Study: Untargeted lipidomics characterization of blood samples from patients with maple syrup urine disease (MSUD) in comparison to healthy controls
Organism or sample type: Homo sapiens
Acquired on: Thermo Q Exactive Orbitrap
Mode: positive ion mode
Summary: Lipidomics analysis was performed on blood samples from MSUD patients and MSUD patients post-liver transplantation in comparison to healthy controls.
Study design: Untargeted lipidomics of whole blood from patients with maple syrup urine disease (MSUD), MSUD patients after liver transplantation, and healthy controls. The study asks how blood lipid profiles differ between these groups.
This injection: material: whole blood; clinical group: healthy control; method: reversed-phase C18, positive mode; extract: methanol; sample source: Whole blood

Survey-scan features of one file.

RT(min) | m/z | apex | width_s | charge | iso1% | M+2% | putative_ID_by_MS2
2.89 | 748.583 | 2.6e6 | 7 | 1 | 49 | - |
2.89 | 721.545 | 8.6e5 | 5 | - | - | - |
2.89 | 782.603 | 7.9e5 | 5 | - | - | - |
2.89 | 868.652 | 7.0e5 | 6 | - | - | - |
2.89 | 1486.075 | 6.6e5 | 7 | - | - | - |
2.89 | 196.647 | 6.0e5 | 5 | - | - | - |
2.89 | 1471.083 | 2.6e5 | 5 | - | - | - |
2.91 | 768.552 | 4.2e7 | 5 | 1 | 48 | 14 |
2.91 | 745.555 | 1.7e7 | 5 | - | - | - |
2.91 | 744.588 | 1.5e7 | 4 | 1 | 46 | - |
2.91 | 720.588 | 1.4e7 | 4 | 1 | 44 | 11 | C40H83NO7P+
2.91 | 774.598 | 1.2e7 | 5 | 1 | 46 | 12 |
2.91 | 794.566 | 5.9e6 | 5 | 1 | 48 | - | C45H81NO8P+
2.91 | 738.541 | 2.9e6 | 4 | - | - | - | C42H77NO7P+
2.91 | 771.636 | 2.9e6 | 4 | - | - | - | SM 39:2;O2, C44H87N2O6P [M+H]+
2.91 | 844.652 | 1.2e6 | 9 | 1 | 42 | - |
2.93 | 746.603 | 3.1e7 | 5 | 1 | 46 | 11 |
2.93 | 429.372 | 3.4e6 | 4 | 1 | 31 | - |
2.93 | 732.552 | 2.7e6 | 5 | 1 | 40 | - | C40H79NO8P+
2.93 | 820.618 | 2.7e6 | 7 | 1 | 61 | - |
2.93 | 824.611 | 1.0e6 | 5 | 1 | 66 | 21 |
2.93 | 764.557 | 9.9e5 | 5 | 1 | 53 | - | PC O-36:6, C44H78NO7P [M+H]+
2.93 | 846.631 | 5.3e5 | 6 | 1 | 50 | - |
2.93 | 740.553 | 3.9e5 | 5 | - | - | - |
2.93 | 820.653 | 3.6e5 | 6 | - | - | - |
2.93 | 804.661 | 3.2e5 | 7 | - | - | - |
2.95 | 759.635 | 4.6e7 | 5 | 1 | 48 | 13 | SM 38:1;O2, C43H87N2O6P [M+H]+
2.95 | 762.598 | 3.8e7 | 5 | 1 | 47 | - |
2.95 | 702.541 | 1.9e7 | 5 | 1 | 44 | 14 |
2.95 | 796.619 | 1.7e7 | 5 | 1 | 51 | 17 |
2.95 | 776.557 | 1.2e7 | 5 | 1 | 49 | - |
2.95 | 772.618 | 9.0e6 | 6 | 1 | 49 | - | PC O-36:2, C44H86NO7P [M+H]+
2.95 | 838.629 | 6.7e6 | 6 | 1 | 52 | 16 |
2.95 | 822.634 | 5.1e6 | 6 | 1 | 53 | - | PC O-40:5, C48H88NO7P [M+H]+
2.95 | 1337.864 | 4.2e6 | 5 | 1 | 76 | - |
2.95 | 1354.890 | 2.3e6 | 6 | - | - | - |
2.95 | 264.268 | 4.5e5 | 5 | - | - | - |
2.95 | 872.648 | 2.8e5 | 9 | 1 | 59 | - |
2.97 | 811.666 | 1.6e8 | 4 | 1 | 53 | - | SM 42:3;O2, C47H91N2O6P [M+H]+
2.97 | 788.614 | 1.4e8 | 5 | 1 | 49 | 13 | PC 36:1, C44H86NO8P [M+H]+
2.97 | 752.557 | 7.6e7 | 6 | 1 | 49 | 17 | C43H79NO7P+
2.97 | 785.651 | 6.8e7 | 5 | 1 | 50 | - | SM 40:2;O2, C45H89N2O6P [M+H]+
2.97 | 778.572 | 2.5e7 | 6 | 1 | 46 | - |
2.97 | 537.534 | 1.3e7 | 4 | 1 | 38 | - |
2.97 | 728.557 | 1.1e7 | 5 | 1 | 44 | - |
2.97 | 610.183 | 2.9e6 | 5 | 1 | 51 | 38 |
2.97 | 846.668 | 1.7e6 | 5 | 1 | 60 | - |
2.97 | 1481.117 | 6.1e5 | 10 | - | - | - |
2.97 | 734.604 | 4.8e5 | 5 | - | - | - |
2.97 | 864.645 | 4.0e5 | 6 | 1 | 72 | - |
2.97 | 853.677 | 3.0e5 | 5 | 1 | 70 | - |
2.97 | 197.151 | 2.8e5 | 5 | - | - | - |
2.99 | 746.568 | 3.2e7 | 5 | 1 | 49 | 13 |
2.99 | 815.633 | 5.1e6 | 5 | - | - | - |
2.99 | 796.583 | 4.3e6 | 6 | 1 | 48 | - |
2.99 | 634.539 | 3.2e6 | 6 | 1 | 43 | - |
2.99 | 848.650 | 2.2e6 | 6 | 1 | 48 | - |
2.99 | 532.438 | 2.1e6 | 5 | - | - | - |
2.99 | 766.573 | 2.0e6 | 5 | 1 | 49 | - |
2.99 | 716.557 | 1.2e6 | 4 | - | - | - |
2.99 | 804.587 | 1.2e6 | 6 | 1 | 47 | - |
2.99 | 833.648 | 9.5e5 | 5 | - | - | - |
2.99 | 515.412 | 9.3e5 | 4 | - | - | - |
2.99 | 1134.785 | 8.0e5 | 5 | 1 | 82 | - |
2.99 | 605.552 | 6.3e5 | 7 | - | - | - |
2.99 | 550.216 | 5.8e5 | 4 | - | - | - |
2.99 | 777.614 | 3.7e5 | 9 | - | - | - |
3.01 | 799.667 | 3.7e7 | 5 | 1 | 53 | - |
3.01 | 773.652 | 1.7e7 | 5 | - | - | - |
3.01 | 837.681 | 3.0e6 | 5 | - | - | - |
3.01 | 772.583 | 2.6e6 | 5 | 1 | 44 | - |
3.01 | 829.677 | 9.2e5 | 5 | - | - | - |
3.01 | 139.123 | 7.5e5 | 10 | - | - | - | C8H15N2+
3.01 | 821.651 | 4.6e5 | 5 | - | - | - |
3.03 | 780.588 | 3.8e7 | 5 | 1 | 51 | 14 |
3.03 | 1339.880 | 9.1e6 | 4 | 1 | 72 | 35 |
3.03 | 774.632 | 8.3e6 | 6 | 1 | 52 | - | PC O-36:1, C44H88NO7P [M+H]+
3.03 | 749.623 | 5.5e6 | 4 | - | - | - |
3.03 | 1356.906 | 4.5e6 | 4 | 1 | 76 | 33 |
3.03 | 972.732 | 3.1e6 | 7 | - | - | - |
3.03 | 825.683 | 1.9e6 | 4 | - | - | - |
3.03 | 874.665 | 9.5e5 | 6 | 1 | 56 | - | PC O-44:7, C52H92NO7P [M+H]+
3.03 | 264.268 | 8.2e5 | 5 | - | - | - |
3.03 | 866.661 | 7.3e5 | 6 | 1 | 46 | - |
3.03 | 802.572 | 5.1e5 | 5 | 1 | 44 | - |
3.03 | 1365.894 | 4.4e5 | 5 | - | - | - |
3.03 | 550.627 | 3.6e5 | 7 | - | - | - |
3.05 | 813.682 | 3.9e8 | 6 | 1 | 52 | - | SM 42:2;O2, C47H93N2O6P [M+H]+
3.05 | 787.667 | 1.5e8 | 5 | 1 | 50 | 13 |
3.05 | 730.573 | 1.4e7 | 5 | 1 | 47 | 15 |
3.05 | 824.649 | 3.1e6 | 7 | 1 | 44 | - |
3.05 | 610.539 | 2.8e6 | 5 | 1 | 37 | 11 |
3.05 | 684.201 | 1.0e6 | 5 | 1 | 64 | 52 |
3.05 | 159.041 | 6.9e5 | 6 | - | - | - |
3.05 | 845.720 | 5.5e5 | 5 | - | - | - |
3.05 | 660.553 | 4.0e5 | 5 | - | - | - |
3.05 | 900.684 | 4.0e5 | 6 | 1 | 60 | - | C54H95NO7P+
3.05 | 203.669 | 3.0e5 | 5 | - | - | - |
3.07 | 839.697 | 1.7e7 | 4 | 1 | 57 | - |
3.07 | 565.565 | 1.1e7 | 4 | - | - | - |
3.07 | 636.554 | 5.4e6 | 5 | 1 | 43 | - | DG 36:3, C39H70O5 [M+NH4]+
3.07 | 850.666 | 3.7e6 | 6 | 1 | 60 | - | PC O-42:5, C50H92NO7P [M+H]+
3.07 | 835.664 | 3.6e6 | 5 | 1 | 57 | - |
3.07 | 806.603 | 2.5e6 | 5 | 1 | 52 | - |
3.07 | 816.645 | 2.2e6 | 5 | 1 | 50 | - |
3.07 | 826.664 | 1.9e6 | 6 | - | - | - |
3.07 | 871.735 | 1.8e6 | 5 | 1 | 51 | - |
3.07 | 756.584 | 1.6e6 | 10 | 1 | 46 | - | C43H83NO7P+
3.07 | 771.636 | 1.1e6 | 7 | - | - | - |
3.07 | 809.649 | 9.2e5 | 7 | - | - | - |
3.07 | 851.636 | 9.0e5 | 5 | 1 | 62 | - |
3.07 | 842.660 | 8.2e5 | 5 | - | - | - |
3.07 | 601.517 | 6.9e5 | 4 | - | - | - |
3.09 | 876.681 | 4.7e6 | 5 | 1 | 57 | - |
3.09 | 624.234 | 2.8e6 | 4 | 1 | 62 | 41 |
3.09 | 1136.799 | 1.3e6 | 6 | 1 | 65 | - |
3.09 | 832.618 | 1.2e6 | 5 | - | - | - |
3.09 | 868.677 | 4.8e5 | 6 | - | - | - |
3.11 | 801.682 | 6.4e7 | 5 | 1 | 49 | 13 |
3.11 | 827.697 | 9.6e6 | 5 | - | - | - |
3.11 | 612.554 | 5.4e6 | 4 | 1 | 42 | - |
3.11 | 776.651 | 2.0e6 | 4 | - | - | - |
3.11 | 974.747 | 1.9e6 | 4 | - | - | - |
3.11 | 808.618 | 1.8e6 | 6 | 1 | 44 | - |
3.11 | 577.518 | 1.1e6 | 4 | - | - | - |
3.11 | 1367.911 | 1.1e6 | 4 | - | - | - |
3.11 | 130.159 | 9.7e5 | 16 | - | - | - |
3.11 | 313.273 | 3.9e5 | 5 | - | - | - |
3.13 | 638.570 | 7.5e6 | 4 | 1 | 45 | - | DG 36:2, C39H72O5 [M+NH4]+
3.13 | 620.596 | 3.3e6 | 5 | 1 | 42 | - |
3.13 | 852.680 | 2.2e6 | 9 | 1 | 59 | - |
3.13 | 758.603 | 2.0e6 | 5 | 1 | 39 | - |
3.13 | 603.533 | 1.2e6 | 4 | - | - | - |
3.13 | 902.697 | 8.9e5 | 6 | 1 | 56 | - |
3.13 | 758.221 | 7.0e5 | 4 | 1 | 75 | - |
3.13 | 339.288 | 6.7e5 | 5 | 1 | 17 | - | C21H39O3+
3.13 | 662.570 | 6.4e5 | 5 | 1 | 44 | - |
3.16 | 815.697 | 3.7e8 | 5 | 1 | 53 | 15 |
3.16 | 841.713 | 2.1e7 | 5 | 1 | 54 | - | SM 44:2;O2, C49H97N2O6P [M+H]+
3.16 | 878.697 | 7.3e6 | 5 | 1 | 58 | 17 | C52H97NO7P+
3.16 | 837.679 | 4.2e6 | 6 | 1 | 55 | - |
3.16 | 854.696 | 3.0e6 | 6 | 1 | 52 | - | PC O-42:3, C50H96NO7P [M+H]+
3.16 | 873.750 | 1.9e6 | 5 | 1 | 62 | - |
3.16 | 834.635 | 1.3e6 | 5 | - | - | - |
3.16 | 853.652 | 1.2e6 | 5 | 1 | 51 | - |
3.16 | 784.617 | 9.2e5 | 9 | 1 | 50 | - |
3.16 | 904.712 | 9.0e5 | 6 | 1 | 60 | - |
3.16 | 203.922 | 5.4e5 | 6 | - | - | - |
3.18 | 698.253 | 4.8e6 | 5 | 1 | 65 | 47 |
3.18 | 593.596 | 2.2e6 | 4 | - | - | - |
3.18 | 634.612 | 2.0e6 | 4 | 1 | 50 | - |
3.18 | 870.692 | 7.2e5 | 5 | - | - | - | PC 42:2, C50H96NO8P [M+H]+
3.18 | 810.634 | 6.9e5 | 6 | - | - | - |
3.18 | 628.550 | 4.7e5 | 4 | - | - | - |
3.18 | 867.731 | 4.0e5 | 4 | - | - | - | SM 46:3;O2, C51H99N2O6P [M+H]+
3.18 | 836.646 | 3.0e5 | 6 | - | - | - |
3.18 | 894.691 | 2.7e5 | 8 | - | - | - | PC 44:4, C52H96NO8P [M+H]+
3.20 | 829.713 | 1.5e7 | 8 | 1 | 54 | 15 |
3.20 | 698.606 | 2.5e6 | 5 | 1 | 52 | 16 |
3.20 | 739.632 | 1.3e6 | 6 | - | - | - |
3.20 | 851.696 | 3.5e5 | 4 | - | - | - |
3.20 | 449.337 | 3.1e5 | 10 | - | - | - |
3.22 | 648.627 | 9.8e7 | 4 | 1 | 47 | - |
3.22 | 630.617 | 2.5e7 | 4 | 1 | 45 | - |
3.22 | 622.612 | 2.1e7 | 5 | 1 | 44 | - | Cer 40:1;O2, C40H79NO3 [M+H]+
3.22 | 706.680 | 4.4e6 | 4 | 1 | 44 | - |
3.22 | 670.609 | 3.9e6 | 4 | 1 | 45 | - |
3.22 | 735.731 | 2.1e6 | 4 | - | - | - |
3.22 | 264.268 | 1.6e6 | 5 | 1 | 25 | - |
3.22 | 804.681 | 1.5e6 | 4 | 1 | 51 | - |
3.22 | 686.583 | 1.4e6 | 4 | - | - | - |
3.22 | 749.747 | 1.1e6 | 4 | - | - | - |
3.22 | 786.635 | 6.4e5 | 5 | - | - | - |
3.22 | 721.716 | 3.4e5 | 5 | - | - | - |
3.24 | 856.712 | 2.6e6 | 5 | 1 | 56 | - |
3.24 | 906.727 | 8.9e5 | 6 | 1 | 51 | 16 |
3.24 | 846.693 | 6.2e5 | 4 | 1 | 56 | - |
3.24 | 881.717 | 6.0e5 | 6 | 1 | 81 | - |
3.24 | 869.746 | 3.2e5 | 5 | - | - | - |
3.26 | 843.730 | 2.7e7 | 5 | 1 | 55 | 16 | SM 44:1;O2, C49H99N2O6P [M+H]+
3.26 | 636.628 | 6.8e6 | 5 | 1 | 44 | - | Cer 41:1;O2, C41H81NO3 [M+H]+
3.26 | 772.272 | 5.6e6 | 5 | - | - | - |
3.26 | 774.271 | 3.3e6 | 4 | - | - | - |
3.26 | 618.618 | 1.7e6 | 4 | - | - | - | Cer 41:1;O2, C41H81NO3 [M+H-H2O]+
3.26 | 662.643 | 1.5e6 | 5 | - | - | - |
3.26 | 872.708 | 1.2e6 | 5 | 1 | 54 | - |
3.26 | 668.654 | 1.1e6 | 8 | - | - | - |
3.26 | 865.712 | 8.4e5 | 6 | - | - | - |
3.26 | 666.638 | 8.3e5 | 5 | 1 | 46 | - |
3.26 | 898.724 | 5.6e5 | 4 | - | - | - | PC 44:2, C52H100NO8P [M+H]+
3.26 | 906.773 | 4.1e5 | 5 | - | - | - |
3.30 | 650.644 | 4.8e7 | 5 | 1 | 46 | 15 |
3.30 | 633.637 | 5.7e6 | 5 | 1 | 41 | - |
3.30 | 676.659 | 4.3e6 | 5 | 1 | 50 | - | Cer 44:2;O2, C44H85NO3 [M+H]+
3.30 | 672.625 | 2.5e6 | 5 | 1 | 44 | - |
3.30 | 708.696 | 1.4e6 | 5 | 1 | 50 | 13 |
3.30 | 737.748 | 1.3e6 | 5 | 1 | 50 | - |
3.30 | 658.649 | 8.4e5 | 5 | 1 | 64 | - | Cer 44:2;O2, C44H85NO3 [M+H-H2O]+
3.30 | 688.599 | 8.0e5 | 5 | - | - | - |
3.30 | 751.764 | 6.6e5 | 5 | 1 | 54 | - |
3.30 | 157.170 | 2.9e5 | 29 | - | - | - |
3.33 | 369.351 | 2.8e6 | 5 | 1 | 30 | - | C27H45+
3.33 | 153.139 | 1.6e6 | 110 | 1 | 10 | - | C9H17N2+
3.33 | 367.336 | 1.6e6 | 5 | 1 | 27 | - |
3.33 | 139.123 | 1.5e6 | 112 | - | - | - | C8H15N2+
3.33 | 874.724 | 9.2e5 | 4 | 1 | 54 | - | C50H100NO8P [M+H]+
3.33 | 858.728 | 9.0e5 | 5 | 1 | 58 | 22 |
3.33 | 647.576 | 5.8e5 | 5 | - | - | - |
3.33 | 699.594 | 4.4e5 | 4 | - | - | - |
3.33 | 646.649 | 4.2e5 | 4 | - | - | - |
3.33 | 682.613 | 3.7e5 | 5 | 1 | 52 | - |
3.35 | 684.613 | 3.2e6 | 4 | - | - | - | TG 38:0, C41H78O6 [M+NH4]+
3.35 | 664.660 | 1.8e6 | 4 | 1 | 46 | - | Cer 43:1;O2, C43H85NO3 [M+H]+
3.35 | 663.571 | 1.5e6 | 5 | - | - | - |
3.35 | 900.740 | 5.2e5 | 5 | - | - | - |
3.35 | 295.227 | 5.0e5 | 4 | - | - | - | C18H31O3+
3.37 | 678.676 | 4.1e6 | 5 | 1 | 50 | - |
3.37 | 660.665 | 9.4e5 | 5 | 1 | 48 | - |
3.37 | 383.331 | 7.7e5 | 9 | 1 | 30 | - | C27H43O+
3.37 | 920.311 | 6.5e5 | 4 | - | - | - |
3.37 | 921.311 | 6.4e5 | 4 | 1 | 84 | - |
3.37 | 890.779 | 3.4e5 | 9 | 1 | 57 | - |
3.37 | 700.658 | 3.3e5 | 8 | - | - | - |
3.39 | 888.765 | 3.5e5 | 7 | 1 | 58 | - |
3.41 | 789.678 | 3.0e5 | 5 | - | - | - |
3.44 | 790.691 | 2.5e6 | 4 | 1 | 55 | - | TG 46:3, C49H88O6 [M+NH4]+
3.44 | 840.706 | 8.5e5 | 5 | 1 | 65 | - |
3.46 | 816.706 | 5.7e6 | 5 | 1 | 53 | - |
3.46 | 892.738 | 1.4e6 | 4 | - | - | - | C55H99NNaO6+
3.46 | 866.722 | 8.7e5 | 5 | 1 | 58 | - | C55H92O6 [M+NH4]+
3.46 | 778.691 | 3.0e5 | 4 | - | - | - |
3.48 | 868.737 | 8.7e6 | 4 | 1 | 61 | - |
3.48 | 766.691 | 6.2e6 | 4 | 1 | 50 | - |
3.48 | 740.675 | 5.8e6 | 5 | 1 | 51 | - |
3.48 | 842.722 | 4.9e6 | 5 | 1 | 60 | - |
3.48 | 918.753 | 2.3e6 | 5 | 1 | 64 | - |
3.48 | 830.722 | 4.0e5 | 4 | 1 | 60 | - |
3.48 | 804.707 | 3.3e5 | 8 | 1 | 57 | - |
3.50 | 844.737 | 3.9e7 | 4 | 1 | 58 | - |
3.50 | 818.721 | 2.5e7 | 5 | 1 | 58 | - |
3.50 | 894.753 | 1.3e7 | 5 | 1 | 64 | - |
3.50 | 792.706 | 9.7e6 | 4 | 1 | 55 | - |
3.50 | 880.716 | 3.5e6 | 4 | - | - | - |
3.50 | 944.768 | 2.1e6 | 5 | 1 | 64 | - |
3.50 | 478.389 | 1.2e6 | 41 | - | - | - | C29H52NO4+
3.50 | 856.739 | 9.4e5 | 4 | 1 | 60 | - | TG 51:5, C54H94O6 [M+NH4]+
3.50 | 780.706 | 9.0e5 | 4 | - | - | - |
3.50 | 754.691 | 7.7e5 | 5 | - | - | - |
3.50 | 882.722 | 5.8e5 | 6 | - | - | - |
3.50 | 883.757 | 4.4e5 | 6 | - | - | - |
3.52 | 870.752 | 6.0e7 | 5 | 1 | 61 | - | TG 52:5, C55H96O6 [M+NH4]+
3.52 | 896.767 | 4.4e7 | 4 | 1 | 62 | - |
3.52 | 920.768 | 1.0e7 | 5 | 1 | 67 | - | TG 56:8, C59H98O6 [M+NH4]+
3.52 | 768.705 | 5.9e6 | 4 | 1 | 53 | - |
3.52 | 832.737 | 2.3e6 | 5 | 1 | 55 | - |
3.52 | 130.159 | 1.4e6 | 27 | - | - | - |
3.52 | 911.781 | 1.0e6 | 5 | - | - | - |
3.52 | 940.830 | 9.3e5 | 5 | - | - | - |
3.52 | 954.847 | 7.1e5 | 5 | 1 | 65 | - |
3.52 | 937.794 | 7.1e5 | 5 | - | - | - |
3.52 | 966.845 | 5.0e5 | 5 | - | - | - |
3.52 | 917.696 | 4.7e5 | 4 | - | - | - |
3.52 | 908.767 | 3.3e5 | 7 | 1 | 81 | - |
3.52 | 520.435 | 2.9e5 | 24 | - | - | - |
3.54 | 846.752 | 9.8e7 | 4 | 1 | 59 | - | TG 50:3, C53H96O6 [M+NH4]+
3.54 | 820.736 | 3.7e7 | 5 | 1 | 58 | - |
3.54 | 922.782 | 2.0e7 | 4 | 1 | 63 | - |
3.54 | 794.721 | 1.2e7 | 4 | 1 | 53 | - |
3.54 | 858.752 | 4.0e6 | 4 | 1 | 62 | - |
3.54 | 884.768 | 2.6e6 | 4 | 1 | 61 | - |
3.54 | 946.783 | 2.6e6 | 5 | - | - | - |
3.54 | 782.720 | 1.1e6 | 4 | - | - | - | TG 45:0, C48H92O6 [M+NH4]+
3.54 | 167.154 | 3.2e5 | 104 | - | - | - |
3.54 | 573.486 | 2.9e5 | 5 | - | - | - |
3.54 | 570.457 | 2.8e5 | 58 | - | - | - | C29H64NO9+
3.56 | 872.767 | 1.8e8 | 4 | 1 | 61 | - |
3.56 | 898.782 | 8.4e7 | 5 | 1 | 63 | - |
3.56 | 942.845 | 2.7e6 | 5 | 1 | 67 | - |
3.56 | 948.797 | 2.4e6 | 5 | 1 | 72 | - |
3.56 | 913.795 | 2.2e6 | 5 | - | - | - |
3.56 | 835.756 | 2.2e6 | 5 | - | - | - |
3.56 | 956.861 | 2.1e6 | 5 | - | - | - |
3.56 | 930.844 | 1.4e6 | 11 | - | - | - |
3.56 | 968.862 | 1.2e6 | 5 | 1 | 68 | - |
3.56 | 939.810 | 1.1e6 | 5 | - | - | - |
3.56 | 877.721 | 1.1e6 | 6 | - | - | - |
3.56 | 982.876 | 8.2e5 | 5 | - | - | - |
3.56 | 809.738 | 6.5e5 | 4 | - | - | - |
3.56 | 919.710 | 4.9e5 | 5 | - | - | - |
3.56 | 599.502 | 4.2e5 | 7 | - | - | - |
3.56 | 482.404 | 3.4e5 | 54 | - | - | - | C25H56NO7+
3.56 | 506.420 | 3.4e5 | 23 | 1 | 45 | - |
3.56 | 974.812 | 3.4e5 | 5 | - | - | - |
3.56 | 526.431 | 2.9e5 | 65 | - | - | - | C27H60NO8+
3.56 | 149.023 | 2.7e5 | 73 | - | - | - | C8H5O3+
3.58 | 874.783 | 2.2e8 | 4 | - | - | - |
3.58 | 849.772 | 4.4e7 | 4 | 1 | 64 | - |
3.58 | 924.797 | 1.7e7 | 5 | 1 | 65 | - | TG 56:6, C59H102O6 [M+NH4]+
3.58 | 944.861 | 4.1e6 | 5 | - | - | - |
3.58 | 958.876 | 3.0e6 | 5 | 1 | 65 | - |
3.58 | 887.786 | 2.5e6 | 6 | - | - | - |
3.58 | 915.810 | 2.5e6 | 5 | - | - | - |
3.58 | 932.860 | 1.4e6 | 7 | 1 | 62 | - |
3.58 | 797.739 | 1.4e6 | 6 | 1 | 30 | - |
3.58 | 601.518 | 1.1e6 | 5 | 1 | 44 | - |
3.58 | 575.502 | 1.0e6 | 6 | 1 | 41 | - |
3.58 | 492.404 | 8.7e5 | 27 | 1 | 42 | 9 |
3.58 | 549.487 | 4.4e5 | 6 | - | - | - |
3.58 | 479.392 | 4.2e5 | 43 | 1 | 18 | - |
3.58 | 869.696 | 3.1e5 | 5 | - | - | - |
3.60 | 901.802 | 4.6e7 | 5 | - | - | - |
3.60 | 369.351 | 1.4e7 | 6 | 1 | 31 | 5 | C27H45+
3.60 | 691.620 | 7.8e6 | 5 | 1 | 27 | 7 |
3.60 | 863.787 | 3.5e6 | 5 | 1 | 47 | 26 |
3.60 | 836.768 | 1.9e6 | 6 | 1 | 67 | - |
3.60 | 895.713 | 1.5e6 | 5 | - | - | - |
3.60 | 225.209 | 1.4e6 | 10 | 1 | 11 | 32 |
3.60 | 970.876 | 1.1e6 | 5 | 1 | 61 | - |
3.60 | 501.407 | 1.0e6 | 13 | 1 | 31 | - |
3.60 | 515.424 | 9.8e5 | 13 | 1 | 27 | - |
3.60 | 239.224 | 9.4e5 | 7 | - | - | - |
3.60 | 879.738 | 8.0e5 | 6 | - | - | - |
3.60 | 941.823 | 7.9e5 | 5 | - | - | - |
3.60 | 810.752 | 7.0e5 | 4 | 1 | 54 | - |
3.60 | 211.193 | 6.6e5 | 13 | 1 | 10 | 38 |
3.60 | 487.392 | 6.1e5 | 11 | 1 | 26 | - |
3.60 | 984.890 | 6.0e5 | 5 | - | - | - |
3.60 | 529.439 | 5.9e5 | 36 | 1 | 31 | - |
3.60 | 921.725 | 5.0e5 | 5 | - | - | - |
3.60 | 905.752 | 3.3e5 | 5 | 1 | 66 | - |
3.60 | 241.221 | 2.7e5 | 7 | - | - | - |
3.62 | 877.802 | 8.6e7 | 4 | 1 | 31 | - |
3.62 | 902.812 | 5.0e7 | 5 | 1 | 63 | 26 |
3.62 | 666.617 | 1.2e7 | 4 | 1 | 49 | - | CE 18:2, C45H76O2 [M+NH4]+
3.62 | 852.791 | 4.9e6 | 6 | 1 | 20 | - |
3.62 | 946.875 | 2.6e6 | 5 | 1 | 63 | - |
3.62 | 577.518 | 1.6e6 | 5 | 1 | 42 | - |
3.62 | 1317.209 | 1.2e6 | 4 | 1 | 39 | - |
3.62 | 603.534 | 1.0e6 | 5 | 1 | 50 | - |
3.62 | 825.769 | 9.7e5 | 6 | 1 | 33 | - |
3.62 | 876.708 | 7.9e5 | 7 | - | - | - |
3.62 | 986.907 | 4.5e5 | 5 | - | - | - |
3.62 | 551.502 | 2.8e5 | 6 | - | - | - |
3.64 | 890.814 | 3.7e6 | 8 | 1 | 67 | 21 |
3.64 | 917.827 | 1.8e6 | 6 | - | - | - |
3.64 | 897.727 | 1.1e6 | 5 | - | - | - |
3.64 | 972.891 | 7.0e5 | 5 | 1 | 65 | - |
3.64 | 183.186 | 6.4e5 | 110 | 1 | 12 | - | C11H23N2+
3.64 | 881.755 | 6.2e5 | 8 | - | - | - |
3.64 | 923.743 | 6.0e5 | 5 | - | - | - |
3.67 | 392.287 | 1.0e6 | 102 | 1 | 14 | - |
3.67 | 169.170 | 6.5e5 | 114 | 1 | 11 | - |
3.67 | 669.633 | 4.5e5 | 6 | - | - | - |
3.67 | 155.154 | 3.9e5 | 110 | - | - | - |
3.69 | 284.295 | 5.7e5 | 46 | - | - | - |
3.71 | 338.341 | 3.9e5 | 94 | 1 | 27 | - | C22H44NO+
3.84 | 256.263 | 9.1e5 | 46 | 1 | 17 | - |
4.76 | 161.045 | 4.8e5 | 9 | 1 | 6 | - |
4.76 | 323.097 | 3.2e5 | 8 | 1 | 14 | - |
4.78 | 345.080 | 7.3e5 | 7 | 1 | 13 | - |
4.78 | 132.138 | 3.4e5 | 48 | 1 | 9 | - |
4.78 | 263.171 | 2.9e5 | 5 | - | - | - |
4.78 | 199.001 | 2.8e5 | 7 | - | - | - |
4.78 | 261.181 | 2.6e5 | 7 | - | - | - |
4.78 | 244.140 | 2.6e5 | 7 | - | - | - |
4.78 | 203.113 | 2.6e5 | 7 | - | - | - |
4.85 | 277.176 | 2.3e6 | 5 | 1 | 14 | 1 |
